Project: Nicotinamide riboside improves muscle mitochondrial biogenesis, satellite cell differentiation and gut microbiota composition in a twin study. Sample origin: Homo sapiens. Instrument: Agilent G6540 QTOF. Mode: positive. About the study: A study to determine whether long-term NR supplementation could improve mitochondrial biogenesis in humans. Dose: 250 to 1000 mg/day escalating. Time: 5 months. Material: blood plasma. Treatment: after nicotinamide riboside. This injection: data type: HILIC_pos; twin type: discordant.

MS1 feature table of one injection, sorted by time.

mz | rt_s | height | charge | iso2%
375.098 | 220 | 1.1e3 | - | -
571.465 | 220 | 8.5e2 | - | -
644.492 | 220 | 6.1e2 | - | -
350.112 | 220 | 5.5e2 | - | -
648.369 | 220 | 5.5e2 | - | -
288.227 | 220 | 4.3e2 | - | -
365.343 | 220 | 4.3e2 | - | -
369.348 | 220 | 4.0e2 | - | -
145.076 | 220 | 3.9e2 | - | -
425.366 | 221 | 7.9e2 | - | -
402.098 | 221 | 7.5e2 | - | -
203.065 | 221 | 6.9e2 | - | -
300.201 | 221 | 5.0e2 | - | -
408.368 | 221 | 2.3e3 | - | -
273.048 | 221 | 1.2e3 | - | -
155.116 | 221 | 5.6e2 | - | -
585.353 | 221 | 5.3e2 | - | -
840.635 | 221 | 5.0e2 | - | -
211.143 | 221 | 5.0e2 | - | -
645.496 | 221 | 4.7e2 | - | -
237.233 | 221 | 4.7e2 | - | -
277.050 | 221 | 4.0e2 | - | -
131.117 | 222 | 1.9e3 | - | -
469.392 | 222 | 6.6e2 | - | -
114.091 | 222 | 6.4e2 | - | -
224.128 | 222 | 4.6e2 | - | -
454.604 | 222 | 4.4e2 | - | -
109.076 | 223 | 5.5e2 | - | -
222.112 | 223 | 5.3e2 | - | -
139.049 | 223 | 4.6e2 | - | -
162.126 | 224 | 5.5e2 | - | -
422.347 | 224 | 5.4e2 | - | -
283.176 | 224 | 5.0e2 | - | -
213.141 | 224 | 4.5e2 | - | -
845.592 | 224 | 4.1e2 | - | -
395.356 | 224 | 1.2e3 | - | -
688.520 | 224 | 4.9e2 | - | -
289.289 | 224 | 4.3e2 | - | -
336.316 | 225 | 1.0e3 | - | -
453.397 | 225 | 8.9e2 | - | -
565.567 | 225 | 6.3e2 | - | -
358.093 | 225 | 5.8e2 | - | -
208.170 | 225 | 4.5e2 | - | -
319.287 | 225 | 3.9e2 | - | -
164.074 | 225 | 1.4e3 | - | -
316.321 | 225 | 7.1e2 | - | -
282.280 | 225 | 7.0e2 | - | -
158.154 | 225 | 6.9e2 | - | -
364.342 | 226 | 1.8e3 | - | -
391.281 | 226 | 9.8e2 | - | -
172.097 | 226 | 6.8e2 | - | -
168.122 | 226 | 6.2e2 | - | -
202.917 | 226 | 5.9e2 | - | -
322.281 | 226 | 4.8e2 | - | -
309.300 | 226 | 4.7e2 | - | -
601.469 | 226 | 4.6e2 | - | -
132.102 | 227 | 2.1e3 | - | -
571.460 | 227 | 9.4e2 | - | -
409.371 | 227 | 7.2e2 | - | -
195.148 | 227 | 6.8e2 | - | -
226.181 | 227 | 5.5e2 | - | -
424.363 | 227 | 2.2e3 | - | -
139.123 | 227 | 1.5e3 | - | -
439.382 | 227 | 1.3e3 | - | -
199.130 | 227 | 8.1e2 | - | -
147.048 | 227 | 7.7e2 | - | -
126.110 | 227 | 5.4e2 | - | -
498.401 | 227 | 4.4e2 | - | -
224.130 | 227 | 3.9e2 | - | -
272.232 | 227 | 3.9e2 | - | -
114.055 | 228 | 7.3e2 | - | -
266.222 | 228 | 6.7e2 | - | -
262.252 | 228 | 6.4e2 | - | -
257.221 | 228 | 6.3e2 | - | -
145.986 | 228 | 4.0e2 | - | -
308.294 | 229 | 1.3e3 | - | -
708.495 | 229 | 6.2e2 | - | -
98.919 | 229 | 5.4e2 | - | -
309.295 | 229 | 4.9e2 | - | -
556.441 | 229 | 1.6e3 | - | -
378.323 | 229 | 7.2e2 | - | -
385.350 | 229 | 4.5e2 | - | -
394.317 | 229 | 4.0e2 | - | -
81.988 | 230 | 6.6e2 | - | -
496.420 | 230 | 2.0e3 | - | -
659.511 | 230 | 4.6e2 | - | -
181.133 | 230 | 4.6e2 | - | -
214.181 | 230 | 4.5e2 | - | -
380.337 | 231 | 1.9e3 | - | -
182.057 | 231 | 8.2e2 | - | -
322.286 | 231 | 7.8e2 | - | -
284.295 | 232 | 2.3e3 | - | -
452.394 | 232 | 2.2e3 | - | -
168.120 | 232 | 5.5e2 | - | -
223.216 | 232 | 5.0e2 | - | -
202.154 | 232 | 4.8e2 | - | -
131.162 | 232 | 4.3e2 | - | -
701.409 | 232 | 3.8e2 | - | -
113.108 | 232 | 1.1e3 | - | -
537.534 | 232 | 9.6e2 | - | -
